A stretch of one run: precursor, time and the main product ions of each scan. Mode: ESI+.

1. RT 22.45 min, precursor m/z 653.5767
[91.0477,4]
[93.0628,8]
[95.0782,30]
[105.0635,12]
[107.0843,17]
[109.1008,27]
[119.0821,9]
[121.0983,12]
[123.1174,13]
[133.1037,3]
[271.2367,5]
[285.2573,8]
[313.2859,4]
[315.2987,5]
[327.2943,5]
[328.3181,4]
[329.3072,3]
[339.3037,3]
[341.3250,3]
[353.3131,9]
[367.3253,5]
[369.3543,3]
[395.3866,5]
[410.3877,3]
[421.3715,4]
[422.3866,5]
[449.4062,4]
[451.4261,6]
[463.4279,8]
[464.4296,8]
[475.4256,3]
[545.5046,100]
[546.5163,42]
[547.5013,12]
[563.5242,10]
[564.5094,3]

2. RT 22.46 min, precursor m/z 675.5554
[118.0821,1]
[262.9434,1]
[279.2641,1]
[286.1479,2]
[297.2585,1]
[298.1779,1]
[301.1049,1]
[311.1415,1]
[315.3073,1]
[319.1874,1]
[327.1315,1]
[397.2053,1]
[400.1628,1]
[404.1298,1]
[411.1262,1]
[426.3399,1]
[431.2917,1]
[437.9817,1]
[451.0663,1]
[509.3242,1]
[536.4985,1]
[539.2036,1]
[539.3640,2]
[540.3719,2]
[549.2223,1]
[589.4915,2]
[605.4385,1]
[616.2719,1]
[631.7170,1]
[645.3383,3]
[657.5236,2]
[658.2744,2]
[659.4431,2]
[660.4205,1]
[673.3574,1]
[675.5544,100]

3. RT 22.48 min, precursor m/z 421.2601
[98.0509,9]
[105.0624,6]
[113.0168,4]
[118.0303,37]
[120.0348,6]
[245.1724,4]
[272.1089,5]
[276.1743,4]
[283.1211,6]
[284.2008,79]
[285.2126,17]
[290.1207,5]
[294.9939,5]
[299.2416,5]
[302.2158,100]
[303.2155,28]
[304.2066,6]
[322.3121,6]
[324.1004,4]
[343.2239,4]
[351.2877,7]
[357.2412,7]
[361.2296,11]
[367.2679,9]
[368.2464,5]
[373.1609,4]
[375.2369,7]
[384.2457,6]
[386.2547,10]
[387.6940,6]
[403.2422,39]
[404.2326,18]
[405.2408,7]
[405.3617,5]
[419.2742,5]
[421.2552,14]

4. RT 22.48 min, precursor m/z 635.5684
[93.0626,5]
[107.0856,3]
[120.0894,4]
[123.1066,3]
[146.0565,3]
[273.1251,3]
[290.1422,4]
[302.2007,3]
[303.1153,3]
[314.3471,3]
[336.1378,3]
[344.1879,3]
[345.1575,3]
[365.1392,3]
[443.1908,3]
[455.3162,4]
[463.3973,3]
[469.2819,3]
[478.2084,3]
[481.2819,4]
[489.2467,3]
[492.2772,3]
[499.2886,4]
[515.2499,3]
[517.3270,3]
[545.5091,3]
[599.3849,100]
[600.3817,39]
[601.4062,7]
[602.3085,6]
[616.3026,4]
[616.4100,3]
[617.3934,7]
[618.4720,4]
[633.3713,5]
[634.0424,4]

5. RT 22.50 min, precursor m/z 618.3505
[101.0603,24]
[105.0631,21]
[111.0345,33]
[129.0441,15]
[265.1151,10]
[271.1851,11]
[287.1063,14]
[307.1808,12]
[323.2237,10]
[327.0876,12]
[329.1435,16]
[332.1520,9]
[383.2114,10]
[384.2115,12]
[401.2296,66]
[402.2046,14]
[426.3209,11]
[480.2993,12]
[508.2650,13]
[511.2402,15]
[529.2631,32]
[530.2742,16]
[531.2506,9]
[534.2423,12]
[563.4070,10]
[573.2162,11]
[583.3079,10]
[599.4102,13]
[600.3766,10]
[601.3123,100]
[601.5016,14]
[602.3177,54]
[603.3719,13]
[604.3445,24]
[616.4028,20]
[618.3494,35]

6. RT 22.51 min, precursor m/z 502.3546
[92.0510,20]
[98.0024,22]
[99.0217,20]
[100.0150,20]
[112.0466,21]
[120.0370,28]
[121.0655,23]
[131.1210,19]
[133.0883,33]
[273.2090,30]
[283.1819,42]
[300.2225,21]
[309.1775,20]
[323.2155,36]
[327.1974,31]
[330.1654,29]
[336.1977,24]
[341.1389,25]
[343.1837,20]
[354.1631,20]
[359.2232,21]
[367.2752,20]
[369.2021,25]
[371.2273,52]
[375.2636,100]
[415.2733,28]
[423.1258,21]
[427.2885,27]
[436.2584,20]
[459.0529,26]
[459.2814,26]
[468.3250,26]
[482.2620,26]
[484.2868,30]
[487.3136,57]
[500.2645,41]

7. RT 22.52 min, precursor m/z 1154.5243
[155.0753,19]
[252.1755,7]
[284.2544,8]
[327.1341,14]
[342.1586,8]
[345.1499,25]
[365.0979,9]
[367.1371,15]
[411.2352,8]
[431.1964,8]
[453.1729,17]
[462.0785,11]
[499.2692,7]
[507.2358,12]
[509.1931,9]
[519.2698,9]
[536.1898,9]
[539.2083,8]
[557.2164,9]
[602.2588,8]
[611.2306,8]
[612.3516,8]
[621.2740,7]
[625.3098,13]
[625.5767,7]
[643.2386,14]
[652.3122,10]
[663.3488,7]
[675.5675,8]
[687.4482,10]
[726.2538,8]
[775.3386,10]
[784.3344,7]
[815.3023,8]
[969.4061,8]
[1154.5193,100]

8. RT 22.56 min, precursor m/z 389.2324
[91.0462,3]
[95.0749,4]
[96.0835,9]
[98.0558,4]
[105.0511,5]
[106.0596,4]
[107.0963,4]
[109.1042,6]
[118.0291,40]
[119.0331,3]
[134.0536,7]
[144.0767,4]
[150.0525,4]
[270.1866,100]
[271.1767,17]
[272.1862,10]
[310.2132,8]
[313.2619,3]
[327.0665,4]
[338.2127,79]
[339.2141,28]
[340.2082,8]
[349.0513,8]
[350.0627,5]
[353.2652,5]
[355.2395,3]
[356.2219,18]
[357.2629,5]
[369.2652,4]
[370.2404,47]
[370.9886,3]
[371.2486,10]
[372.2209,3]
[372.2949,3]
[387.2377,3]
[389.2379,27]

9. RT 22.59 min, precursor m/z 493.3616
[91.0509,3]
[98.9760,1]
[101.0524,1]
[105.0668,1]
[107.0856,2]
[109.0994,3]
[119.0770,2]
[121.0980,2]
[125.0905,3]
[133.0987,3]
[273.1619,1]
[287.1995,2]
[293.2144,1]
[309.1885,1]
[339.2515,2]
[341.2625,1]
[357.2801,4]
[358.2717,2]
[379.2963,4]
[380.2838,2]
[397.3087,14]
[398.3102,5]
[415.3203,100]
[416.0931,2]
[416.3218,30]
[417.3354,7]
[423.3224,7]
[424.3358,2]
[438.3325,1]
[441.3384,3]
[442.3454,1]
[491.3646,1]

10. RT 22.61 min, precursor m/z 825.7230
[95.0751,7]
[96.0893,8]
[107.0839,11]
[119.0885,10]
[121.0994,12]
[124.1215,9]
[285.2526,11]
[314.2915,13]
[327.2852,8]
[351.2810,8]
[369.3375,7]
[381.3087,11]
[393.1953,8]
[410.3721,9]
[419.3207,7]
[457.3184,8]
[492.4584,7]
[540.3724,10]
[588.5543,10]
[681.6445,50]
[682.6339,100]
[682.8301,9]
[683.6300,49]
[684.6302,9]
[699.6512,16]
[700.6567,22]
[717.6417,13]
[718.6510,33]
[719.6583,19]
[735.6544,14]
[736.6505,14]
[754.6796,20]
[771.6769,9]
[772.6660,26]
[789.7351,8]
[790.7065,11]

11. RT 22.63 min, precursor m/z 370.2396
[91.0509,3]
[102.1270,4]
[104.0445,4]
[105.0559,5]
[106.0724,8]
[107.0886,4]
[109.1059,3]
[128.0061,3]
[130.0694,3]
[134.0456,3]
[140.0826,3]
[259.1539,3]
[276.1201,4]
[277.2153,5]
[288.1487,3]
[295.1557,3]
[307.2821,3]
[308.1487,3]
[324.3253,100]
[325.3225,16]
[326.3436,3]
[327.0957,5]
[330.6710,3]
[333.2206,4]
[338.2043,14]
[350.1475,3]
[351.1206,3]
[351.2605,5]
[353.1776,3]
[354.1335,3]
[355.1696,3]
[355.2450,3]
[356.2147,6]
[367.2034,3]
[368.2281,6]
[368.4387,3]

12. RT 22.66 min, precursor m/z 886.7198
[109.1062,16]
[265.0988,14]
[271.1553,14]
[287.0675,17]
[346.1655,14]
[363.1485,13]
[367.2511,14]
[381.3175,53]
[382.3098,79]
[383.3098,19]
[397.1165,13]
[399.3201,13]
[410.2232,14]
[415.3218,13]
[418.2589,15]
[419.2486,18]
[434.3126,14]
[436.2801,15]
[437.2900,33]
[446.0985,16]
[452.3640,43]
[453.3616,100]
[454.3606,36]
[455.3352,37]
[457.3169,78]
[458.3620,14]
[461.1276,14]
[465.2446,16]
[493.2722,20]
[495.0886,16]
[495.2820,13]
[503.2868,19]
[593.2974,23]
[653.8862,13]
[678.2972,14]
[870.6716,14]

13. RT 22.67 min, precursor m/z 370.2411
[93.0662,4]
[96.0841,3]
[101.0249,3]
[102.1097,3]
[104.0314,3]
[105.0534,2]
[108.0944,2]
[123.1148,3]
[129.0453,2]
[137.1685,3]
[265.0740,2]
[270.1461,4]
[277.2267,4]
[278.2531,3]
[282.1721,4]
[283.2722,2]
[291.0971,2]
[291.1954,6]
[295.0645,3]
[297.3474,3]
[304.2396,2]
[311.2941,16]
[316.2841,5]
[317.2566,3]
[319.2480,2]
[321.2673,3]
[324.3254,100]
[325.3219,15]
[326.3382,4]
[334.2267,3]
[338.2070,10]
[350.2407,6]
[352.3711,3]
[354.1468,3]
[368.1738,4]
[368.3128,3]

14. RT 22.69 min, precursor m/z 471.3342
[95.0432,5]
[102.1221,6]
[109.0551,12]
[117.0672,6]
[121.0664,5]
[145.1062,5]
[150.0497,5]
[277.2065,5]
[280.1738,7]
[283.1624,5]
[285.1956,6]
[293.2155,6]
[299.2557,6]
[311.2787,6]
[312.1141,6]
[313.2023,8]
[316.1360,5]
[335.2110,5]
[338.2023,7]
[341.2144,8]
[349.2581,6]
[354.2106,9]
[375.2805,5]
[388.1825,10]
[411.2928,100]
[412.2775,27]
[413.3111,14]
[417.2733,6]
[425.3199,7]
[437.3599,6]
[438.2572,6]
[441.0814,6]
[451.3400,5]
[453.2905,7]
[455.2930,6]
[469.3367,20]

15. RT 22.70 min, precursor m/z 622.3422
[105.0751,4]
[120.0484,3]
[132.0414,3]
[135.1065,4]
[280.1382,3]
[286.1541,3]
[294.1027,5]
[305.1254,3]
[310.1751,3]
[324.1540,4]
[329.1934,3]
[332.1857,3]
[334.1565,3]
[338.1263,3]
[352.2538,3]
[353.2269,5]
[355.3486,3]
[356.2637,4]
[372.0529,3]
[431.2584,4]
[449.2434,5]
[457.3857,3]
[488.3197,3]
[508.2785,3]
[512.2969,3]
[551.4905,4]
[568.2875,3]
[586.3120,28]
[587.3260,8]
[588.3228,3]
[604.3212,19]
[605.3249,7]
[606.3359,4]
[619.4065,7]
[620.3283,15]
[622.3419,100]

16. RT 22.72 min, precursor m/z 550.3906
[107.0516,25]
[117.0696,23]
[120.0336,38]
[151.0683,25]
[279.2245,28]
[283.0778,23]
[285.2372,36]
[317.2343,35]
[326.1520,30]
[339.1523,27]
[367.2744,25]
[371.2212,25]
[372.2612,36]
[377.1093,34]
[397.3254,23]
[412.1897,22]
[413.2198,40]
[414.3216,23]
[415.2441,49]
[415.3824,24]
[495.2984,45]
[503.3321,30]
[503.4812,26]
[504.2729,55]
[512.4095,25]
[516.3211,45]
[518.2838,26]
[530.3155,30]
[531.3561,33]
[532.2562,29]
[532.3732,25]
[533.3180,56]
[534.3615,23]
[535.2034,23]
[547.3526,100]
[548.3329,91]

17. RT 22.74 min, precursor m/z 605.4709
[110.0612,4]
[271.0400,4]
[282.1271,4]
[289.2101,4]
[292.1984,4]
[293.2221,5]
[302.1256,4]
[312.2273,4]
[325.2105,4]
[335.2228,5]
[339.2276,5]
[353.1144,5]
[355.2697,5]
[361.1075,5]
[377.1978,5]
[385.3095,5]
[397.1130,5]
[406.2712,5]
[408.2147,4]
[411.2914,5]
[443.3150,5]
[447.2615,4]
[462.2542,5]
[467.1651,4]
[468.1353,6]
[491.9706,4]
[509.3288,4]
[572.4352,4]
[587.4024,5]
[588.3203,14]
[589.3388,10]
[590.3270,8]
[591.3380,4]
[602.3818,5]
[603.3364,16]
[605.4653,100]

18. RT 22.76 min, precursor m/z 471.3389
[95.0758,27]
[105.0731,43]
[107.0743,18]
[120.0383,21]
[133.0841,44]
[267.1776,49]
[273.2370,25]
[278.0990,21]
[280.1690,19]
[294.1682,20]
[297.1910,24]
[309.2007,21]
[321.2184,19]
[329.2334,22]
[331.1858,24]
[334.0840,19]
[337.2042,26]
[361.1444,20]
[379.3147,20]
[380.1942,23]
[389.2813,26]
[398.2339,19]
[410.2590,28]
[411.2815,97]
[412.2943,26]
[425.0884,24]
[434.2573,23]
[439.2469,31]
[441.2482,19]
[452.2839,22]
[453.2752,46]
[455.3105,27]
[459.3065,27]
[468.2877,27]
[469.3329,65]
[471.3369,100]

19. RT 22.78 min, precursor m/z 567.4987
[95.0769,23]
[98.9773,9]
[105.0667,40]
[107.0835,36]
[108.0767,6]
[109.0954,34]
[110.1013,8]
[119.0893,8]
[121.0962,8]
[123.1159,7]
[271.2373,6]
[285.2545,9]
[286.2735,9]
[287.2769,6]
[299.2602,11]
[315.3002,8]
[327.2964,9]
[339.1169,6]
[339.2983,10]
[353.3258,6]
[367.3206,11]
[371.2244,6]
[383.3605,9]
[395.3655,8]
[396.3877,9]
[407.3723,9]
[421.3809,6]
[433.2951,6]
[477.4415,100]
[478.4502,43]
[479.4482,11]
[495.4555,15]
[496.4474,7]
[564.3166,6]
[565.2903,15]
[565.4496,11]

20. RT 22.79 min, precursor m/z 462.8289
[95.0796,17]
[110.0923,15]
[119.9693,14]
[136.0597,17]
[252.0856,13]
[255.0674,17]
[261.1686,13]
[263.0883,13]
[279.1584,22]
[281.9617,13]
[291.3254,13]
[292.1536,100]
[293.1547,28]
[294.0459,15]
[295.2410,21]
[305.2109,13]
[319.1378,14]
[322.1790,15]
[328.1592,16]
[334.1115,14]
[339.1978,19]
[367.2700,13]
[369.2739,17]
[386.1218,15]
[396.2068,14]
[398.2703,14]
[411.3181,18]
[417.2151,16]
[418.2798,13]
[427.3141,21]
[442.2918,19]
[443.3123,28]
[443.5103,14]
[445.2719,15]
[460.2369,35]
[460.3482,21]

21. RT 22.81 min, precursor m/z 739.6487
[95.0773,15]
[105.0654,9]
[107.0827,12]
[109.0984,23]
[119.0871,6]
[121.0999,9]
[123.1132,8]
[135.1144,4]
[149.1365,5]
[273.2505,5]
[285.2558,4]
[299.2742,5]
[313.2879,4]
[325.2894,5]
[327.3124,5]
[341.3242,8]
[353.3210,7]
[395.3647,9]
[409.3823,5]
[421.3632,5]
[422.3808,4]
[463.4293,8]
[491.4591,4]
[519.4904,8]
[531.4861,4]
[613.5713,100]
[614.5763,55]
[615.5808,16]
[631.5778,17]
[632.5728,8]
[649.5895,15]
[650.5963,7]
[667.5917,8]
[668.5995,5]
[685.6182,8]
[703.6357,5]

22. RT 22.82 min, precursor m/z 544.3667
[91.0512,9]
[93.0609,12]
[95.0833,8]
[105.0626,30]
[107.0774,30]
[109.1003,8]
[110.0650,6]
[117.0624,10]
[121.0970,6]
[134.0464,6]
[260.1542,6]
[264.0915,6]
[267.1711,8]
[269.1882,18]
[279.2183,12]
[355.2744,6]
[365.3175,7]
[369.2376,12]
[377.3205,100]
[378.3224,32]
[379.3150,6]
[393.3134,38]
[394.3053,10]
[408.2223,6]
[409.2133,6]
[411.3265,13]
[506.2894,19]
[507.2973,8]
[508.2889,8]
[524.3290,11]
[526.2798,9]
[529.3474,7]
[541.3976,10]
[542.1413,7]
[542.3549,11]
[544.3615,23]

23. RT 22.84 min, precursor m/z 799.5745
[133.1179,5]
[255.1988,4]
[259.1622,6]
[282.1427,5]
[313.0285,4]
[313.2162,5]
[319.2316,7]
[320.2172,4]
[335.2105,4]
[337.2838,4]
[355.2629,92]
[356.2721,43]
[373.2734,100]
[374.2732,57]
[375.2771,17]
[391.2853,20]
[392.2837,6]
[399.2284,6]
[433.3423,4]
[435.3817,6]
[452.3783,4]
[455.3096,10]
[459.2526,4]
[471.1777,5]
[496.2977,4]
[501.2496,4]
[505.1929,4]
[514.2999,5]
[516.2825,5]
[746.5258,6]
[763.5337,12]
[764.5478,22]
[765.3235,4]
[765.6179,4]
[781.5537,7]
[799.5849,13]

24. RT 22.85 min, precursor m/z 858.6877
[95.0800,4]
[107.0801,5]
[109.0977,12]
[119.0835,3]
[123.1149,3]
[150.0554,12]
[151.0577,3]
[287.1772,3]
[329.2204,3]
[342.2572,3]
[343.2509,3]
[354.2335,4]
[355.2518,3]
[410.3224,3]
[422.2996,4]
[423.3100,6]
[430.3985,4]
[479.3766,4]
[491.3713,3]
[532.4222,3]
[547.4250,3]
[559.4282,6]
[627.4954,3]
[669.5327,5]
[750.6201,14]
[751.6238,100]
[752.6229,39]
[753.6367,8]
[768.6303,4]
[769.6333,31]
[770.6441,12]
[787.6461,17]
[788.6478,8]
[805.6501,8]
[806.6545,4]
[823.6481,5]

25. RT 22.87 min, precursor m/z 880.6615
[105.0653,20]
[137.1325,14]
[258.0829,18]
[268.1119,16]
[279.1891,23]
[294.1591,17]
[303.1248,14]
[337.2742,26]
[367.1113,17]
[382.3012,14]
[432.2440,19]
[443.1483,15]
[447.1876,18]
[448.2164,15]
[448.7525,14]
[449.1628,16]
[450.3539,53]
[458.3325,23]
[463.2600,17]
[473.3120,18]
[497.3401,15]
[556.1436,15]
[606.2369,18]
[746.2358,14]
[809.6503,17]
[810.6419,17]
[826.6089,20]
[827.6659,31]
[828.6436,50]
[845.6373,57]
[846.6455,92]
[847.6491,17]
[863.6514,100]
[864.6470,85]
[865.6727,27]
[865.9180,17]

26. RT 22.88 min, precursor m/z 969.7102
[109.1021,5]
[121.0938,6]
[197.0832,8]
[258.0966,4]
[273.2607,7]
[315.3004,5]
[327.3072,5]
[379.1881,5]
[421.2266,4]
[422.2490,4]
[447.2452,9]
[448.2582,5]
[481.3661,4]
[516.3102,4]
[524.3545,5]
[584.3779,5]
[636.5365,4]
[651.4421,4]
[652.4451,6]
[693.4906,4]
[720.5148,5]
[795.6316,6]
[796.6273,13]
[797.6428,9]
[843.6344,38]
[844.6258,100]
[845.6277,61]
[846.6559,14]
[861.6362,6]
[862.6376,25]
[863.6577,17]
[864.6213,8]
[880.6398,4]
[881.6640,6]
[915.6518,4]
[916.6700,5]

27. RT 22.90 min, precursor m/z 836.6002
[104.9753,6]
[279.2061,6]
[282.1361,7]
[292.2024,6]
[309.2739,6]
[318.2740,6]
[321.2547,9]
[322.0626,8]
[329.1925,10]
[355.2263,12]
[367.1386,7]
[375.3608,6]
[399.1060,6]
[400.3229,7]
[403.2255,7]
[405.2060,6]
[407.1450,8]
[407.3730,7]
[423.2526,7]
[424.2019,8]
[439.3201,7]
[450.3181,9]
[486.3128,11]
[495.3423,12]
[541.2092,10]
[550.0543,7]
[550.1611,8]
[555.4258,7]
[680.4393,7]
[750.6284,7]
[819.5534,11]
[820.6010,37]
[821.3195,8]
[821.5805,7]
[822.5599,12]
[836.5891,100]

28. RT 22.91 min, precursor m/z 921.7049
[107.0773,13]
[122.0958,13]
[123.1396,15]
[125.1244,12]
[245.1836,12]
[260.2610,14]
[277.2099,17]
[299.2535,28]
[315.1974,15]
[355.2335,16]
[401.2762,13]
[419.1057,22]
[423.2486,14]
[439.3082,13]
[454.2519,14]
[460.8550,24]
[488.2477,13]
[492.1656,13]
[525.2436,14]
[529.3993,14]
[547.3577,15]
[549.4061,15]
[628.3776,20]
[647.5132,16]
[673.5012,13]
[796.6139,31]
[797.6331,100]
[798.6445,64]
[814.6558,19]
[815.6388,51]
[816.6518,31]
[817.5594,13]
[833.6514,24]
[852.6667,16]
[869.6525,16]
[887.6418,29]

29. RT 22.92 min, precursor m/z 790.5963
[95.0847,4]
[115.1039,3]
[117.0828,6]
[133.0935,3]
[291.2165,9]
[310.2188,3]
[349.2508,8]
[350.2644,8]
[354.2401,3]
[357.1815,3]
[396.1779,3]
[407.2913,5]
[423.2904,3]
[426.1227,3]
[457.3270,3]
[465.3408,7]
[466.3450,5]
[495.1595,3]
[495.3176,7]
[497.1564,3]
[512.4135,3]
[521.4630,3]
[522.5177,3]
[523.3683,4]
[541.4033,3]
[603.5425,39]
[604.5358,19]
[605.5503,9]
[635.4214,5]
[697.5910,3]
[773.5712,14]
[774.5695,13]
[774.8262,4]
[775.5408,16]
[776.5518,5]
[790.5871,100]

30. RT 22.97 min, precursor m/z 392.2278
[104.0494,23]
[105.0637,26]
[105.0995,23]
[106.0970,32]
[107.1100,24]
[109.1422,23]
[149.0141,28]
[262.1700,52]
[268.1863,24]
[272.2463,33]
[285.0899,36]
[287.0961,24]
[295.2987,25]
[296.9674,27]
[313.2078,55]
[326.2047,60]
[329.9929,27]
[330.1972,24]
[331.2234,37]
[332.1660,25]
[333.1616,23]
[341.2345,52]
[344.2155,62]
[345.1836,31]
[349.2413,39]
[355.2128,31]
[359.2363,70]
[359.7147,27]
[372.2247,60]
[373.2241,52]
[374.1134,26]
[374.2400,30]
[375.2368,41]
[376.1840,69]
[377.2168,100]
[390.2397,60]

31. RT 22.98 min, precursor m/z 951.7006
[95.0771,45]
[119.0775,78]
[123.1253,52]
[298.1691,41]
[310.1610,51]
[317.2268,40]
[345.2249,43]
[365.2375,72]
[373.2097,54]
[399.0805,44]
[405.3832,43]
[428.0016,40]
[444.3501,41]
[447.1986,60]
[463.2553,56]
[463.4467,45]
[478.2166,50]
[479.2765,47]
[485.7824,69]
[486.3039,45]
[521.8618,45]
[523.3041,56]
[529.3072,45]
[572.3355,66]
[578.4142,41]
[585.3629,45]
[675.2119,44]
[813.6200,50]
[821.5151,43]
[831.6227,66]
[844.6213,61]
[845.6270,100]
[862.6522,58]
[864.5972,45]
[865.5806,41]
[934.2116,41]

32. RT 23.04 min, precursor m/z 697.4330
[105.0668,100]
[106.0449,8]
[274.1825,9]
[279.1258,9]
[289.1209,8]
[294.0791,8]
[313.1680,7]
[321.2448,9]
[325.2719,9]
[335.2206,10]
[349.2088,9]
[353.2288,10]
[360.2125,7]
[365.1400,8]
[373.2079,16]
[375.1033,10]
[401.9663,7]
[451.0832,8]
[452.1805,8]
[454.2635,13]
[485.3246,7]
[509.4612,13]
[516.2362,11]
[546.2729,10]
[546.5435,15]
[558.3352,8]
[560.3590,9]
[564.2997,35]
[583.2806,8]
[617.5593,7]
[621.4072,10]
[679.3643,12]
[680.3327,8]
[681.4279,7]
[682.5417,9]
[695.4039,22]

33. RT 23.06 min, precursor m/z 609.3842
[105.0670,100]
[106.0681,17]
[107.0701,7]
[119.0838,8]
[129.0615,6]
[133.1076,7]
[279.1744,7]
[284.1141,7]
[294.2053,6]
[308.2545,7]
[310.1875,7]
[313.1700,9]
[314.1957,8]
[317.2244,10]
[328.1631,6]
[367.2553,7]
[373.2304,23]
[377.2942,7]
[385.1989,8]
[391.1247,7]
[397.2751,12]
[401.0752,7]
[424.2802,7]
[432.3780,6]
[455.2671,6]
[473.2960,7]
[519.4515,16]
[535.5153,6]
[575.4644,12]
[576.3525,6]
[588.1719,7]
[590.1942,6]
[592.2435,11]
[606.5742,7]
[607.3614,18]
[609.3828,38]

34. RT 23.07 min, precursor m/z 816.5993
[113.1102,6]
[274.0733,6]
[274.1856,7]
[337.2386,10]
[340.2386,8]
[353.2393,8]
[354.2442,7]
[355.2640,100]
[356.2620,54]
[357.2608,14]
[365.1253,8]
[365.2174,11]
[374.2854,6]
[393.2317,9]
[407.3024,5]
[427.2398,5]
[460.0272,6]
[484.3493,7]
[536.9168,6]
[627.2902,6]
[654.6165,8]
[682.5659,21]
[683.6038,8]
[709.5050,8]
[728.5527,6]
[745.5364,10]
[746.5524,14]
[747.5483,7]
[764.5508,10]
[765.5322,8]
[781.5516,10]
[782.5580,15]
[783.5682,8]
[799.5734,12]
[800.5746,23]
[801.5892,28]

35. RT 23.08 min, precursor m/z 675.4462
[95.0842,7]
[102.0609,5]
[105.0670,100]
[106.0639,5]
[254.1906,5]
[273.1209,5]
[282.1235,6]
[286.0928,6]
[311.2602,6]
[321.1491,5]
[327.1880,8]
[331.2523,7]
[333.7099,5]
[345.0921,5]
[349.1598,5]
[365.1586,5]
[368.2589,5]
[373.2144,10]
[374.2282,5]
[379.3005,6]
[385.2186,6]
[392.2477,7]
[419.1986,8]
[423.0946,5]
[441.2807,6]
[445.2581,7]
[454.3499,6]
[538.2915,6]
[622.4042,5]
[642.2972,5]
[645.2656,5]
[658.3649,7]
[659.3109,7]
[661.4475,13]
[672.4678,5]
[673.1478,5]

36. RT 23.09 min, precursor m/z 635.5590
[94.0532,8]
[105.0776,7]
[107.0435,7]
[109.0895,7]
[136.0768,7]
[281.1812,10]
[291.2253,8]
[313.1422,7]
[316.0993,9]
[321.0874,9]
[333.2234,8]
[346.2345,6]
[347.2090,5]
[396.2453,22]
[423.2864,7]
[424.3482,8]
[429.1479,6]
[433.2861,6]
[436.3311,10]
[437.3520,9]
[439.3570,8]
[454.3539,100]
[455.3557,26]
[456.3644,8]
[469.2641,6]
[496.4489,8]
[498.2203,8]
[502.2972,12]
[503.2611,6]
[545.4907,11]
[546.5310,6]
[599.4187,11]
[601.3170,8]
[616.2764,11]
[620.3517,9]
[633.3342,12]

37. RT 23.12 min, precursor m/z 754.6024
[96.0845,12]
[109.0967,21]
[265.1243,11]
[288.1831,14]
[291.2442,53]
[292.2475,18]
[300.1819,16]
[328.2094,14]
[349.2356,11]
[353.2163,13]
[354.2469,15]
[357.2735,12]
[382.2546,11]
[393.3141,11]
[398.2875,13]
[422.1440,11]
[431.2684,13]
[461.2668,12]
[462.2403,13]
[465.2928,19]
[478.3677,11]
[490.3565,11]
[491.3531,12]
[546.4380,12]
[558.4337,12]
[617.2960,11]
[664.5059,15]
[682.5527,100]
[683.5356,57]
[684.5573,14]
[700.5666,18]
[738.4924,11]
[739.3488,11]
[751.5204,11]
[752.3804,18]
[752.5051,18]

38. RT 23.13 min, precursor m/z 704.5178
[133.0795,1]
[273.2408,1]
[291.2407,5]
[309.1891,3]
[310.1934,1]
[317.2661,1]
[327.2062,1]
[335.2855,1]
[353.2172,3]
[354.2318,1]
[361.2793,1]
[397.2446,2]
[413.2462,1]
[415.2164,1]
[423.3275,1]
[441.2686,2]
[467.3562,1]
[486.2664,1]
[503.3007,1]
[511.3893,1]
[529.3098,1]
[547.3315,2]
[548.3271,1]
[555.4230,1]
[563.4971,2]
[564.4959,1]
[643.4524,1]
[687.4872,36]
[688.4835,15]
[688.7485,1]
[689.4899,4]
[690.4956,1]
[700.5241,1]
[701.5296,2]
[702.5255,1]
[704.5157,100]

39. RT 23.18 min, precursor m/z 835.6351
[107.0768,9]
[109.0960,17]
[120.0445,4]
[271.2341,5]
[287.2786,8]
[291.2413,22]
[299.2818,4]
[309.1863,4]
[315.2918,5]
[328.2941,4]
[378.3140,5]
[382.2434,5]
[399.2375,6]
[409.2036,5]
[510.4772,5]
[513.3654,4]
[522.3512,8]
[524.3912,5]
[531.5212,5]
[545.3692,5]
[546.2966,10]
[578.4322,11]
[647.5067,5]
[672.4961,6]
[697.5710,4]
[701.2107,5]
[720.5059,6]
[727.5650,46]
[728.5615,100]
[728.9635,5]
[729.5683,42]
[745.6137,6]
[746.5613,10]
[747.5840,11]
[748.5728,6]
[764.5119,6]

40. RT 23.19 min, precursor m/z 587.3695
[91.0439,7]
[103.0148,11]
[105.0710,33]
[265.2611,6]
[285.9376,7]
[291.2455,100]
[292.2397,21]
[293.2617,9]
[294.2158,12]
[297.1222,8]
[298.3121,7]
[300.1748,6]
[307.1620,7]
[313.2214,11]
[343.1930,6]
[349.1869,8]
[358.1029,6]
[370.3244,10]
[373.2399,6]
[389.2877,6]
[409.3105,8]
[410.2957,8]
[420.2167,6]
[426.3558,6]
[435.4231,6]
[451.2442,10]
[458.3222,9]
[459.3174,25]
[460.3262,13]
[476.3372,24]
[477.3687,14]
[540.4313,6]
[553.4196,6]
[557.4147,6]
[569.3242,8]
[585.3864,8]

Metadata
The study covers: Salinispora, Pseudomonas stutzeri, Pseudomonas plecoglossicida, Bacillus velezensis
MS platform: micrOTOF-Q II
Preparation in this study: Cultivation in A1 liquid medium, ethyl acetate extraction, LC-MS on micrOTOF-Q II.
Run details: material: culture extract; extract: ethyl acetate; medium: A1 liquid medium
Study: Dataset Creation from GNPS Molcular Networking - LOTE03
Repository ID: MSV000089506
